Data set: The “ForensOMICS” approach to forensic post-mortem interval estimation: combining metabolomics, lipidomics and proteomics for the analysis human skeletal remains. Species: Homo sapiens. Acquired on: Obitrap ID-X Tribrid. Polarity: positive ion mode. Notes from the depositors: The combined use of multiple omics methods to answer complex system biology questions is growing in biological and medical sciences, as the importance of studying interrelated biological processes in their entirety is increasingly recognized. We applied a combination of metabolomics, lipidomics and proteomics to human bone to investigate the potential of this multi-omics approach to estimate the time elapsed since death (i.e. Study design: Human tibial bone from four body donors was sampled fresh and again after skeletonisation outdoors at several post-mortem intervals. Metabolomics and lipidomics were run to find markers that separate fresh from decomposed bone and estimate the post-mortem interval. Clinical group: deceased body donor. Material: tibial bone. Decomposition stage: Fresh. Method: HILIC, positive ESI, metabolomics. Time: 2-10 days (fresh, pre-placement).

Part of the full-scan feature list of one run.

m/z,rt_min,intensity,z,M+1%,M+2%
708.5099,0.06,1.4e5,-,-,-
328.2321,0.06,8.4e4,-,-,-
284.2060,0.06,7.5e4,-,-,-
464.6329,0.06,5.9e4,-,-,-
416.2850,0.06,4.8e4,-,-,-
173.4605,0.07,3.0e5,-,-,-
666.4212,0.07,8.8e4,-,-,-
815.0746,0.07,7.1e4,-,-,-
372.2590,0.07,7.0e4,-,-,-
651.1191,0.07,6.9e4,3,111,-
709.5132,0.09,9.1e4,-,-,-
173.4610,0.18,1.2e5,-,-,-
173.4610,0.22,2.5e5,-,-,-
549.0607,0.22,1.3e5,-,-,-
880.1111,0.22,1.3e5,-,-,-
721.5052,0.22,1.1e5,-,-,-
565.3589,0.22,1.1e5,-,-,-
582.3695,0.22,9.5e4,-,-,-
480.4250,0.22,8.8e4,-,-,-
656.5293,0.22,8.5e4,-,-,-
217.1046,0.22,7.5e4,-,-,-
732.4577,0.22,7.2e4,-,-,-
668.9812,0.22,6.9e4,-,-,-
305.1562,0.22,6.8e4,-,-,-
622.3941,0.22,6.6e4,-,-,-
685.5639,0.22,6.5e4,-,-,-
822.5711,0.22,6.3e4,-,-,-
841.5211,0.22,5.9e4,-,-,-
902.6260,0.22,5.8e4,-,-,-
464.3726,0.22,5.4e4,-,-,-
640.4022,0.32,7.8e4,-,-,-
612.7596,0.32,6.9e4,-,-,-
611.7201,0.32,5.5e4,-,-,-
598.4181,0.32,5.4e4,-,-,-
820.5076,0.32,5.3e4,-,-,-
173.4593,0.46,1.8e5,-,-,-
471.7949,0.51,3.3e5,-,-,-
512.8213,0.51,1.2e5,-,-,-
453.7843,0.51,1.0e5,-,-,-
492.8159,0.51,8.6e4,-,-,-
